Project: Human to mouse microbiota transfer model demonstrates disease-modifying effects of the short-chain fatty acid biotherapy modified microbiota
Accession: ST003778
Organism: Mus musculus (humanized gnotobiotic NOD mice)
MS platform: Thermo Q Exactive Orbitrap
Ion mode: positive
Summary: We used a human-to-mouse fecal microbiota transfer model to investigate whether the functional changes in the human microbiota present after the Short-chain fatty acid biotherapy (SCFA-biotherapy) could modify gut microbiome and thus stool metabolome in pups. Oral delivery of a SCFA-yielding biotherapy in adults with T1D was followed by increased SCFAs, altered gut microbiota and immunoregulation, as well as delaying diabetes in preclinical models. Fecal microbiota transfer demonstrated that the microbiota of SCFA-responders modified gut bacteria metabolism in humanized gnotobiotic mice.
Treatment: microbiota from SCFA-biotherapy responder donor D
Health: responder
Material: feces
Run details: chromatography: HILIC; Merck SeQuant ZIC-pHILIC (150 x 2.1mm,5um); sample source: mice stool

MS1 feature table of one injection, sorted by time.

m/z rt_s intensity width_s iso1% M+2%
402.2855 300 2.1e6 9 - -
444.2604 300 2.1e6 20 - -
299.1612 300 2.0e6 9 - -
243.1342 300 1.9e6 79 - -
410.1944 300 1.8e6 5 - -
219.1385 300 1.8e6 15 - -
404.2647 300 1.8e6 14 - -
611.2667 300 1.7e6 9 - -
400.2700 300 1.7e6 7 - -
195.1385 300 1.7e6 22 - -
173.0813 300 1.6e6 10 - -
310.1776 300 1.6e6 6 - -
479.2495 300 1.6e6 12 - -
607.3110 300 1.6e6 12 - -
437.1949 300 1.5e6 12 - -
361.2212 300 1.5e6 17 - -
393.1668 300 1.4e6 17 - -
257.1753 300 1.4e6 16 - -
271.1540 300 1.4e6 46 - -
239.1644 300 1.3e6 15 - -
290.1968 300 1.3e6 15 - -
275.1858 300 1.3e6 12 - -
225.1489 300 1.3e6 14 - -
346.1989 300 1.2e6 6 - -
372.2385 300 1.2e6 11 - -
318.2284 300 1.2e6 5 - -
442.1982 300 1.2e6 26 - -
370.1685 300 1.1e6 17 - -
549.2919 301 6.3e6 6 - -
326.1730 301 5.7e6 17 13 -
542.2715 301 5.1e6 6 48 -
263.1404 301 4.0e6 19 - -
345.2286 301 3.4e6 8 - -
395.1815 301 3.3e6 15 - -
401.2045 301 2.8e6 7 - -
446.2756 301 2.3e6 8 - -
362.1938 301 2.3e6 6 - -
337.1764 301 2.3e6 15 - -
293.1239 301 2.3e6 7 - -
288.1806 301 2.1e6 10 - -
373.1985 301 1.9e6 11 - -
444.2107 301 1.9e6 57 - -
137.0964 301 1.9e6 8 - -
535.2793 301 1.7e6 4 - -
573.3248 301 1.7e6 10 - -
359.2283 301 1.6e6 10 - -
273.1840 301 1.6e6 14 - -
384.2135 301 1.5e6 5 - -
326.2080 301 1.5e6 20 - -
309.1817 301 1.5e6 23 - -
366.1684 301 1.5e6 5 - -
496.3052 301 1.5e6 5 - -
349.1777 301 1.4e6 88 - -
245.1501 301 1.4e6 34 - -
273.1701 301 1.4e6 13 - -
247.1330 301 1.3e6 6 - -
460.2910 301 1.3e6 14 - -
212.1283 301 1.3e6 25 - -
331.1880 301 1.3e6 15 - -
406.2035 301 1.3e6 12 - -
327.1548 301 1.3e6 7 - -
305.1504 301 1.2e6 17 - -
344.1825 302 5.2e6 11 18 -
467.2515 302 4.4e6 7 - -
425.1919 302 3.6e6 16 40 -
416.1704 302 2.8e6 19 - -
302.2083 302 2.7e6 7 - -
307.1662 302 2.2e6 7 - -
245.1386 302 2.1e6 18 - -
293.1500 302 2.1e6 24 - -
275.1611 302 2.0e6 16 - -
348.1568 302 1.9e6 12 - -
445.2311 302 1.9e6 6 - -
363.2383 302 1.9e6 13 - -
347.1605 302 1.7e6 16 - -
255.1593 302 1.7e6 28 - -
423.2229 302 1.5e6 9 - -
267.1593 302 1.4e6 17 - -
465.2344 302 1.4e6 8 - -
432.2149 302 1.4e6 9 - -
470.2285 302 1.4e6 9 - -
244.2019 302 1.3e6 14 - -
313.1397 302 1.3e6 29 - -
442.1657 302 1.3e6 15 - -
360.1934 302 1.3e6 7 - -
495.2481 302 1.2e6 6 - -
368.1828 302 1.1e6 11 - -
354.1689 302 1.1e6 7 - -
209.1179 303 3.1e6 21 - -
389.1720 303 2.6e6 13 - -
578.2824 303 1.4e6 6 - -
504.2129 303 1.4e6 5 - -
509.2622 303 1.3e6 7 - -
376.2326 303 1.2e6 9 - -
369.1646 304 5.0e6 14 - -
431.2157 304 2.6e6 12 - -
380.2647 304 1.9e6 11 - -
253.1434 304 1.5e6 42 - -
379.1871 304 1.3e6 29 - -
389.2046 305 4.9e6 13 23 -
453.2377 305 1.6e6 14 - -
338.1387 305 1.4e6 18 - -
417.1719 305 1.4e6 24 - -
303.1920 305 1.2e6 18 - -
479.2146 306 5.8e6 17 - -
318.1671 306 4.3e6 18 - -
614.2851 306 2.6e6 14 62 -
256.1758 306 1.4e6 18 - -
506.2801 306 1.2e6 15 - -
348.1773 306 1.1e6 18 - -
325.1388 307 4.5e6 13 - -
239.1499 307 1.7e6 19 - -
333.1451 307 1.4e6 26 - -
518.2622 308 2.5e6 20 - -
427.2199 308 2.1e6 14 - -
304.1183 308 1.5e6 84 - -
367.1871 308 1.4e6 12 - -
408.1670 308 1.3e6 5 - -
222.1130 308 3.9e6 19 - -
306.1335 308 2.9e6 34 - -
375.1890 308 2.3e6 26 - -
350.1233 308 2.2e6 24 - -
345.2127 308 2.0e6 13 - -
408.2127 308 1.9e6 37 - -
230.0850 308 1.9e6 17 - -
312.1581 308 1.8e6 14 - -
413.2038 308 1.5e6 31 - -
345.1458 308 1.5e6 30 - -
368.1335 308 1.4e6 29 - -
335.1250 308 1.3e6 22 - -
245.1749 308 1.1e6 15 - -
244.0978 308 1.1e6 11 - -
240.1235 309 4.7e6 90 - -
377.1705 309 3.7e6 22 - -
269.1508 309 3.0e6 36 - -
353.1700 309 3.0e6 29 - -
335.1604 309 2.8e6 37 - -
309.1578 309 2.4e6 17 - -
300.1573 309 2.3e6 35 - -
383.1930 309 2.3e6 8 - -
363.1555 309 2.3e6 29 - -
320.1624 309 1.9e6 19 - -
423.1800 309 1.6e6 35 - -
241.1439 309 1.5e6 23 - -
237.1490 309 1.5e6 38 - -
288.1930 309 1.3e6 15 - -
330.2037 309 1.3e6 18 - -
359.1813 309 1.3e6 61 - -
409.1654 309 1.3e6 32 - -
214.1442 309 1.2e6 18 - -
239.1393 310 4.4e6 28 - -
242.1140 310 3.2e6 20 - -
658.1979 310 2.9e6 24 38 -
377.1921 310 2.6e6 25 - -
273.1241 310 2.4e6 23 - -
319.1280 310 2.0e6 75 - -
320.1128 310 1.9e6 22 - -
314.1724 310 1.9e6 15 - -
395.3007 310 1.7e6 18 - -
257.1135 310 1.5e6 84 - -
217.1076 310 1.5e6 23 - -
448.2221 310 1.5e6 6 - -
480.2168 310 1.4e6 14 - -
373.1737 310 1.3e6 61 - -
375.1555 310 1.2e6 67 - -
284.2952 310 1.2e6 28 - -
323.1603 311 3.4e6 49 - -
556.1556 311 2.5e6 25 - -
232.1548 311 2.2e6 19 - -
284.1488 311 1.6e6 29 - -
305.1500 311 1.5e6 28 - -
438.2240 311 1.3e6 8 - -
417.2014 311 1.2e6 12 - -
376.1388 311 1.1e6 16 - -
232.0974 312 2.6e6 23 - -
367.1496 312 2.4e6 36 - -
379.1519 312 1.8e6 28 - -
421.2079 312 1.4e6 32 - -
387.1889 312 1.4e6 30 - -
405.1697 312 1.2e6 25 - -
304.1522 312 1.2e6 50 - -
302.1229 312 1.1e6 17 - -
304.2123 313 4.9e6 16 - -
276.1809 313 4.5e6 21 - -
296.1622 313 2.9e6 20 - -
254.1138 313 2.6e6 28 - -
248.1861 313 2.3e6 18 - -
307.1295 313 2.2e6 19 - -
362.1239 313 2.0e6 24 - -
208.0974 313 2.0e6 84 - -
450.1764 313 1.5e6 21 - -
373.1418 313 1.4e6 26 - -
249.1256 313 1.4e6 25 - -
246.1238 313 1.2e6 23 - -
397.1746 313 1.2e6 9 - -
378.1186 313 1.1e6 8 - -
229.1550 314 5.2e6 74 - -
188.1286 314 4.9e6 23 - -
256.1182 314 4.9e6 44 - -
279.1348 314 4.2e6 49 - -
350.1555 314 3.3e6 22 - -
336.1434 314 3.0e6 21 - -
283.1286 314 1.9e6 36 - -
316.1388 314 1.8e6 23 - -
339.1556 314 1.8e6 25 - -
348.1448 314 1.7e6 15 - -
247.1543 314 1.5e6 31 - -
247.1294 314 1.5e6 64 - -
328.1537 314 1.2e6 22 - -
181.0501 314 1.2e6 47 - -
380.1338 315 4.0e6 44 - -
324.1581 315 3.9e6 29 - -
266.1387 315 2.3e6 30 - -
278.1021 315 2.3e6 88 - -
364.1388 315 2.3e6 32 - -
334.1284 315 2.1e6 22 - -
308.1490 315 1.9e6 25 - -
354.1542 315 1.9e6 30 - -
290.1019 315 1.6e6 24 - -
215.1394 315 1.5e6 77 - -
344.1304 315 1.4e6 51 - -
254.1387 315 1.4e6 22 - -
365.1399 315 1.4e6 19 - -
440.3609 315 1.4e6 67 - -
624.4473 315 1.3e6 26 - -
355.1510 315 1.3e6 10 - -
225.1488 315 1.2e6 14 - -
432.1670 315 1.2e6 7 - -
125.0364 316 3.8e6 22 - -
240.0872 316 2.9e6 43 - -
261.1450 316 2.6e6 25 - -
285.1451 316 2.1e6 57 - -
371.1930 316 1.6e6 21 - -
346.1291 316 1.4e6 15 - -
282.1461 316 1.3e6 52 - -
229.1818 316 1.2e6 35 - -
269.1132 317 3.3e6 82 - -
337.1390 317 3.0e6 15 - -
240.0692 317 2.3e6 17 - -
228.0870 317 2.2e6 82 - -
314.1374 317 1.3e6 26 - -
217.1549 318 3.4e6 24 - -
224.1284 318 1.4e6 66 - -
195.1232 318 3.3e6 23 - -
206.0846 318 3.1e6 38 - -
310.2744 318 2.9e6 34 - -
299.1725 318 2.1e6 21 - -
366.1551 318 1.7e6 18 - -
300.2901 318 1.7e6 40 - -
391.1543 318 1.5e6 15 - -
194.1262 318 1.4e6 43 - -
306.1916 318 1.2e6 45 - -
231.1598 318 1.2e6 33 - -
297.1816 318 1.1e6 11 - -
272.1612 318 1.1e6 37 - -
314.1586 318 1.1e6 6 - -
340.1387 319 1.8e6 14 - -
306.0976 319 1.3e6 30 - -
338.1597 319 1.1e6 25 - -
327.1538 320 3.5e6 39 - -
280.1174 320 2.9e6 85 - -
471.3477 320 2.9e6 62 - -
322.1275 320 2.8e6 44 - -
338.1231 320 2.6e6 50 - -
294.1330 320 2.3e6 85 - -
459.3811 320 1.6e6 25 - -
417.1713 320 1.2e6 6 - -
251.1393 320 1.2e6 35 - -
329.1709 321 1.9e6 22 - -
228.1597 321 1.5e6 53 - -
329.1146 321 1.3e6 45 - -
295.1657 322 4.2e6 39 - -
295.1289 322 2.0e6 88 - -
246.0976 322 1.9e6 28 - -
264.1232 322 1.8e6 84 - -
330.1678 322 1.3e6 59 - -
268.1662 322 1.2e6 21 - -
301.1765 323 1.8e6 43 - -
394.1976 323 1.7e6 60 - -
369.1787 323 1.5e6 17 - -
565.1679 323 1.2e6 22 - -
276.1449 323 1.2e6 32 - -
144.0658 323 1.2e6 64 - -
437.1939 323 1.1e6 5 - -
352.1379 324 3.3e6 95 - -
263.1027 324 2.0e6 65 - -
239.0750 324 2.0e6 24 - -
246.1703 325 5.5e6 58 - -
270.1334 325 2.2e6 49 - -
236.1126 325 1.8e6 47 - -
133.1014 325 1.7e6 50 - -
277.1182 325 1.7e6 44 - -
283.0877 325 1.6e6 23 - -
191.0919 326 4.2e6 57 - -
508.4003 326 2.0e6 64 - -
144.9824 326 1.3e6 27 - -
300.1430 326 1.3e6 8 - -
121.0650 327 5.1e6 96 - -
403.1850 327 1.3e6 27 - -
312.1926 328 1.3e6 63 - -
230.1387 328 1.2e6 29 - -
87.0441 328 3.3e6 49 - -
228.0692 329 1.4e6 71 - -
138.0916 330 2.5e6 94 - -
105.0547 331 5.4e6 53 - -
206.1027 332 1.3e6 26 - -
193.1228 333 6.3e6 61 - -
281.1137 334 1.2e6 86 - -
104.0707 336 1.8e6 37 - -
229.1185 338 1.9e6 89 - -
214.1184 338 1.3e6 85 - -
216.1234 339 2.4e6 98 - -
458.3715 340 3.8e6 65 - -
423.3625 340 2.3e6 59 - -
284.1253 340 1.9e6 44 - -
300.1428 340 1.7e6 8 - -
171.0655 340 1.7e6 60 - -
250.1915 340 1.2e6 29 - -
287.1608 341 1.7e6 67 - -
273.0855 342 3.0e6 81 - -
198.1130 342 1.7e6 105 - -
250.1077 342 1.6e6 55 - -
390.1875 342 1.3e6 27 - -
271.1122 342 1.3e6 20 - -
273.1240 342 1.3e6 22 - -
355.1503 342 1.3e6 51 - -
276.1448 342 1.1e6 58 - -
346.1287 342 1.1e6 32 - -
165.0549 343 1.3e6 88 - -
231.1343 344 1.9e6 45 - -
615.4030 344 1.3e6 26 - -
100.0872 344 1.2e6 7 - -
203.1394 345 4.6e6 75 - -
316.1531 345 2.1e6 34 - -
258.1339 346 3.8e6 87 - -
474.3663 346 1.7e6 43 - -
203.0920 346 1.4e6 87 - -
283.1414 347 5.2e6 65 - -
455.3525 347 4.0e6 69 - -
273.1451 347 1.5e6 102 - -
287.1245 347 1.2e6 54 - -
306.0973 347 1.2e6 34 - -
475.3774 347 1.5e6 33 - -
473.3630 349 4.6e6 67 - -
228.1234 349 2.4e6 111 - -
558.4521 349 1.4e6 56 - -
186.0766 350 6.4e6 81 - -
201.0763 350 1.6e6 81 - -
185.0814 350 1.1e6 55 - -
439.3574 351 4.0e6 64 - -
211.1081 351 2.6e6 82 - -
325.0918 351 1.6e6 67 - -
506.3843 351 1.2e6 39 - -
267.1210 351 1.1e6 62 - -
491.3735 352 3.6e6 72 - -
408.1660 352 1.7e6 54 - -
192.0688 352 1.6e6 75 - -
141.1137 352 1.4e6 100 - -
302.1363 352 1.2e6 52 - -
132.1021 352 1.2e6 106 - -
268.1178 353 3.2e6 109 - -
262.1653 354 4.5e6 39 - -
265.1184 354 2.5e6 63 - -
332.1495 354 1.2e6 48 - -
222.0766 355 2.8e6 101 - -
456.3558 355 1.5e6 61 - -
283.1078 355 1.4e6 34 - -
204.1235 356 2.0e6 65 - -
221.0923 356 1.1e6 85 - -
342.1539 357 2.3e6 90 - -
315.1551 357 2.2e6 28 - -
332.1132 357 1.4e6 80 - -
260.1134 357 2.4e6 94 - -
166.0867 357 1.6e6 71 - -
307.1285 357 1.5e6 20 - -
255.1336 358 3.4e6 98 - -
233.1499 358 2.7e6 65 - -
234.1340 358 1.6e6 35 - -
237.1237 358 1.5e6 83 - -
100.0827 358 1.4e6 16 - -
328.1386 358 1.4e6 45 - -
365.1447 358 1.3e6 19 - -
309.0868 359 6.0e6 36 25 -
296.1126 359 3.2e6 100 - -
292.1177 359 3.1e6 84 - -
156.0658 359 2.4e6 82 - -
305.1498 359 1.3e6 43 - -
304.1382 359 1.1e6 71 - -
266.1024 360 4.0e6 102 - -
284.1120 360 2.3e6 102 - -
232.1183 360 2.3e6 100 - -
252.1232 360 2.2e6 86 - -
252.0869 360 2.2e6 114 - -
251.1029 360 1.6e6 53 - -
492.3763 360 1.4e6 51 - -
574.4468 360 1.1e6 65 - -
241.0710 361 4.4e6 81 - -
282.1327 361 2.1e6 97 - -
308.1125 361 2.1e6 84 - -
239.1027 361 1.7e6 62 - -
